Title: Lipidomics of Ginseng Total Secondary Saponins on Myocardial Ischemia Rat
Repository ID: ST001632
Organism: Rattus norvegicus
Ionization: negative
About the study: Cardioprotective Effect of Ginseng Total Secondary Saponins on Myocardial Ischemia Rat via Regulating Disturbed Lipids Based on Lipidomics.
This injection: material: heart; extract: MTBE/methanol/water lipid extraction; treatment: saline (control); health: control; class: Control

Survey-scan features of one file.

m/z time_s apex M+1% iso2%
834.527 955 2.7e3 - -
905.578 960 1.4e3 - -
677.497 961 2.7e3 - -
723.478 963 3.1e3 - -
725.509 963 2.5e3 - -
941.637 963 1.6e3 - -
854.579 967 9.9e3 - -
875.598 967 2.6e3 - -
792.494 970 2.6e3 - -
940.646 973 2.9e3 - -
806.413 973 2.9e3 - -
737.483 973 1.8e3 - -
600.390 974 2.6e3 - -
805.580 974 1.9e3 - -
849.565 975 2.9e3 - -
855.581 976 2.5e3 - -
828.554 977 1.2e4 - -
939.642 977 6.0e3 - -
762.511 977 3.0e3 - -
918.495 978 4.4e3 - -
966.662 978 4.0e3 - -
736.480 978 3.7e3 - -
904.574 978 2.9e3 - -
413.279 978 1.7e3 - -
790.581 978 1.3e3 - -
426.788 979 1.5e3 - -
724.481 979 1.3e3 - -
805.409 980 6.7e3 - -
864.488 980 2.6e3 - -
941.639 980 2.2e3 - -
855.582 980 1.7e3 - -
832.608 980 1.6e3 - -
830.563 980 1.3e3 - -
791.490 982 3.6e3 - -
805.580 986 1.6e3 - -
898.580 986 1.6e3 - -
740.524 987 1.5e3 - -
810.527 990 1.7e3 - -
850.559 992 1.8e3 - -
738.507 992 1.5e3 - -
886.470 995 9.2e2 - -
743.542 999 1.8e3 - -
805.579 999 1.1e3 - -
875.598 1000 2.4e3 - -
716.474 1002 5.1e3 - -
966.663 1002 2.7e3 - -
837.479 1006 1.8e3 - -
836.567 1006 1.3e3 - -
805.410 1007 7.4e3 - -
849.564 1008 2.5e3 - -
762.513 1008 2.0e3 - -
855.597 1009 1.3e3 - -
828.570 1010 2.7e3 - -
831.595 1010 1.7e3 - -
413.279 1010 1.3e3 - -
810.527 1011 1.4e3 - -
792.494 1012 1.9e3 - -
829.558 1015 4.7e3 - -
791.490 1017 4.1e3 - -
677.497 1019 2.7e3 - -
855.582 1020 2.7e3 - -
762.515 1021 1.6e3 - -
830.562 1022 1.4e3 - -
834.529 1029 1.8e3 - -
790.580 1030 1.1e3 - -
725.510 1034 1.8e3 - -
742.499 1036 3.3e3 - -
627.409 1036 2.0e3 - -
762.514 1042 2.3e3 - -
941.638 1042 1.6e3 - -
828.570 1044 2.9e3 - -
905.579 1044 1.6e3 - -
413.279 1044 1.5e3 - -
918.495 1045 4.5e3 - -
855.583 1052 2.7e3 - -
837.480 1052 2.1e3 - -
806.414 1054 3.2e3 - -
919.499 1055 1.9e3 - -
940.646 1056 3.0e3 - -
792.492 1058 1.5e3 - -
905.579 1058 1.4e3 - -
736.480 1061 3.4e3 - -
967.668 1061 1.6e3 - -
413.279 1062 1.6e3 - -
849.565 1065 2.2e3 - -
802.560 1068 1.4e3 - -
767.543 1071 2.2e3 - -
854.597 1071 1.4e3 - -
905.579 1072 1.3e3 - -
792.494 1079 1.6e3 - -
600.391 1080 2.2e3 - -
725.509 1080 1.8e3 - -
413.279 1088 1.2e3 - -
767.542 1093 1.5e3 - -
905.577 1093 1.2e3 - -
941.638 1094 1.5e3 - -
791.543 1095 1.6e3 - -
836.563 1095 1.3e3 - -
837.481 1096 1.6e3 - -
413.279 1100 1.4e3 - -
